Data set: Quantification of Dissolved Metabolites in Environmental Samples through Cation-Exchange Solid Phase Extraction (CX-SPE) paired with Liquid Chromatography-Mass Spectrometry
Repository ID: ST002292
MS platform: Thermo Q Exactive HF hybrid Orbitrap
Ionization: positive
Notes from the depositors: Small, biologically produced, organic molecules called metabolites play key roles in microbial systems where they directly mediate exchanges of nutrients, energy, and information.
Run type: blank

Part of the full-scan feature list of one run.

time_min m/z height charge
1.67 257.057 1.4e5 -
1.67 236.149 1.4e5 -
1.67 173.081 1.3e5 -
1.67 207.159 1.2e5 -
1.67 188.128 1.2e5 -
1.67 171.102 1.2e5 -
1.67 244.191 1.2e5 -
1.67 274.084 1.1e5 -
1.67 264.181 9.8e4 -
1.69 251.185 9.0e5 1
1.69 298.186 1.7e5 -
1.69 226.180 1.7e5 -
1.69 144.138 1.2e5 -
1.70 163.133 4.1e5 -
1.72 237.133 2.8e5 -
1.72 149.060 1.2e5 -
1.74 254.160 2.9e5 1
1.75 136.112 2.1e5 -
1.77 87.045 4.6e5 -
1.77 73.065 1.5e5 -
1.78 193.107 3.6e5 -
1.78 210.134 2.8e5 -
1.78 270.191 1.3e5 -
1.78 150.091 1.2e5 -
1.78 181.101 1.1e5 -
1.78 238.165 1.1e5 -
1.78 149.117 1.0e5 -
1.78 253.165 1.0e5 -
1.80 198.128 4.1e6 1
1.80 91.055 7.8e5 1
1.80 432.281 3.3e5 1
1.80 506.162 1.6e5 1
1.81 187.079 1.3e5 -
1.81 209.138 1.2e5 -
1.83 122.097 3.3e5 1
1.83 117.091 1.0e5 -
1.85 388.254 8.6e5 1
1.85 193.144 6.0e5 1
1.85 156.138 3.6e5 1
1.85 238.201 1.8e5 -
1.85 158.097 1.4e5 -
1.85 210.170 1.3e5 -
1.86 135.102 1.5e5 -
1.89 108.081 1.6e5 -
1.91 344.228 1.5e6 1
1.91 327.201 2.5e5 1
1.91 142.123 1.4e5 -
1.92 144.081 1.7e5 -
1.92 446.260 1.1e5 -
1.96 300.202 2.0e6 1
1.96 283.175 1.2e6 1
2.00 130.065 1.5e5 -
2.00 213.094 1.0e5 -
2.02 183.102 1.4e5 -
2.03 402.234 3.4e5 1
2.03 284.207 3.1e5 1
2.03 165.091 9.8e4 -
2.05 239.149 6.2e6 1
2.05 256.176 1.9e6 1
2.06 100.076 9.9e5 1
2.13 114.092 2.1e6 1
2.14 195.123 8.5e6 1
2.14 212.149 9.1e5 1
2.14 240.181 6.7e5 1
2.14 133.086 2.8e5 -
2.14 89.060 1.9e5 -
2.14 177.112 1.7e5 -
2.14 124.076 1.2e5 -
2.16 358.207 7.7e5 1
2.17 138.091 1.4e5 -
2.17 169.086 1.3e5 -
2.19 135.097 4.7e5 1
2.21 227.212 1.1e5 -
2.22 239.139 1.9e5 1
2.25 151.097 5.1e6 1
2.25 314.181 2.1e6 1
2.25 168.123 1.7e6 1
2.25 196.155 9.2e5 -
2.25 297.154 6.5e5 -
2.25 89.060 5.5e5 -
2.25 152.071 4.3e5 -
2.25 228.123 3.6e5 -
2.25 199.108 2.5e5 -
2.25 130.086 2.5e5 -
2.25 133.086 2.4e5 1
2.25 166.086 2.2e5 -
2.25 110.060 1.8e5 -
2.25 155.070 1.5e5 -
2.25 173.079 1.0e5 -
2.27 124.087 3.1e6 1
2.27 253.128 1.6e6 1
2.27 270.155 1.1e6 -
2.27 125.082 1.0e6 1
2.27 298.186 3.4e5 -
2.27 190.108 1.9e5 -
2.27 187.108 1.3e5 -
2.27 192.096 1.2e5 -
2.27 138.055 1.1e5 -
2.27 235.118 1.0e5 -
2.27 188.128 1.0e5 -
2.27 163.098 1.0e5 -
2.28 98.072 3.5e5 -
2.30 75.056 3.6e5 -
2.30 213.094 1.2e5 -
2.30 422.185 1.0e5 -
2.31 171.113 2.3e6 1
2.31 95.061 2.1e6 -
2.31 110.072 3.1e5 1
2.33 127.073 1.3e5 -
2.38 96.064 1.3e5 -
2.38 257.153 1.0e5 -
2.38 446.168 1.0e5 -
2.39 213.094 1.4e5 -
2.42 225.207 1.9e5 1
2.49 209.102 3.0e5 1
2.49 254.160 1.8e5 1
2.50 75.056 3.3e5 -
2.64 75.056 3.1e5 -
2.80 429.016 6.2e5 1
2.80 353.936 3.4e5 -
2.80 456.027 2.7e5 1
2.80 355.935 1.6e5 -
2.82 144.982 1.4e6 1
2.82 411.989 6.7e5 1
2.82 162.009 3.3e5 -
2.82 233.915 1.9e5 -
2.82 370.963 1.8e5 -
2.82 235.913 1.7e5 -
2.82 164.007 1.4e5 -
2.82 250.942 1.3e5 -
2.82 252.940 1.2e5 -
2.82 678.997 9.9e4 -
2.83 397.974 1.7e5 -
2.86 88.076 2.4e5 -
2.93 101.071 2.3e5 -
3.04 69.045 1.5e5 -
3.08 75.056 3.1e5 -
3.12 213.094 1.2e5 -
3.23 105.045 1.4e5 -
3.27 138.128 3.2e5 -
3.27 75.056 2.8e5 -
3.38 239.176 5.6e5 -
3.38 105.045 1.3e5 -
3.48 153.074 1.1e6 1
3.52 171.084 2.0e6 1
3.52 170.100 1.0e5 -
3.55 72.081 2.2e5 -
3.63 229.097 2.3e5 -
3.65 172.091 9.8e4 -
3.79 265.004 2.7e5 -
3.84 75.056 3.0e5 -
3.90 150.113 4.0e5 -
3.90 111.092 3.7e5 -
3.90 60.045 2.2e5 -
3.92 230.248 1.0e5 -
4.17 274.274 1.9e5 -
4.17 412.390 1.5e5 -
4.17 354.337 1.1e5 -
4.18 111.092 5.0e5 -
4.18 87.092 2.8e5 -
4.18 75.056 2.7e5 -
4.18 126.103 1.4e5 -
4.18 113.108 1.0e5 -
4.20 72.081 3.2e5 -
4.26 88.076 3.3e5 -
4.34 73.077 5.2e5 -
4.47 92.037 2.7e6 -
4.47 93.022 2.3e5 -
4.48 156.138 1.6e5 1
4.50 75.056 2.8e5 -
4.66 383.153 2.6e5 1
4.78 130.159 2.3e6 1
4.78 91.030 3.3e5 -
4.81 105.045 1.3e5 -
4.92 128.131 1.4e5 -
4.94 174.137 1.9e5 1
4.97 100.076 2.2e5 -
5.05 310.045 1.1e5 -
5.06 85.077 2.6e5 -
5.10 96.045 2.1e5 -
5.11 75.056 2.9e5 -
5.13 136.062 9.8e4 -
5.21 367.094 1.2e7 -
5.21 250.988 2.8e6 -
5.21 268.014 1.6e5 -
5.35 365.207 1.1e5 -
5.36 105.045 1.3e5 -
5.44 81.045 2.3e5 -
5.54 116.107 2.6e5 1
5.58 75.056 2.7e5 -
5.74 95.025 1.1e5 -
5.79 75.056 2.7e5 -
5.82 98.072 1.1e6 -
5.82 73.077 9.9e5 -
5.82 87.092 9.5e5 -
5.82 101.071 8.6e5 -
5.82 97.077 6.2e5 -
5.82 111.092 5.7e5 -
5.82 110.072 4.0e5 -
5.82 383.218 3.4e5 -
